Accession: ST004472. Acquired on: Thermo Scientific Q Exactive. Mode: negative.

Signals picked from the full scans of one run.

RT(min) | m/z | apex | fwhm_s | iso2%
9.40 | 437.503 | 6.2e4 | 6 | -
9.40 | 240.075 | 5.7e4 | 11 | -
9.40 | 344.025 | 5.7e4 | 10 | -
9.40 | 99.009 | 5.7e4 | 41 | -
9.40 | 512.286 | 5.6e4 | 7 | -
9.40 | 213.186 | 5.6e4 | 122 | -
9.40 | 392.068 | 5.5e4 | 6 | -
9.40 | 185.118 | 4.5e4 | 13 | -
9.40 | 112.040 | 4.5e4 | 24 | -
9.43 | 300.106 | 3.3e5 | 10 | -
9.43 | 459.195 | 1.6e5 | 7 | -
9.43 | 240.085 | 1.2e5 | 11 | -
9.43 | 298.044 | 9.2e4 | 10 | -
9.43 | 185.154 | 8.5e4 | 113 | -
9.43 | 361.039 | 7.5e4 | 9 | -
9.43 | 155.027 | 7.2e4 | 113 | -
9.43 | 165.019 | 6.7e4 | 23 | -
9.43 | 436.921 | 6.3e4 | 6 | -
9.43 | 388.184 | 6.1e4 | 10 | -
9.43 | 517.154 | 5.8e4 | 7 | -
9.43 | 400.054 | 5.6e4 | 10 | -
9.43 | 322.088 | 5.3e4 | 10 | -
9.43 | 385.072 | 5.2e4 | 21 | -
9.43 | 223.020 | 4.9e4 | 14 | -
9.43 | 358.065 | 4.2e4 | 18 | -
9.45 | 143.021 | 5.8e4 | 23 | -
9.45 | 253.951 | 5.1e4 | 13 | -
9.48 | 105.989 | 3.3e5 | 128 | -
9.48 | 127.001 | 8.3e4 | 28 | -
9.48 | 307.112 | 5.8e4 | 14 | -
9.50 | 181.073 | 3.6e5 | 11 | -
9.50 | 260.083 | 1.3e5 | 34 | -
9.55 | 223.028 | 6.6e4 | 7 | -
9.57 | 242.078 | 2.4e5 | 11 | -
9.57 | 235.061 | 6.5e4 | 30 | -
9.57 | 318.151 | 5.2e4 | 10 | -
9.57 | 281.251 | 4.7e4 | 16 | -
9.57 | 373.172 | 4.4e4 | 7 | -
9.57 | 91.031 | 4.3e4 | 12 | -
9.57 | 89.035 | 4.2e4 | 21 | -
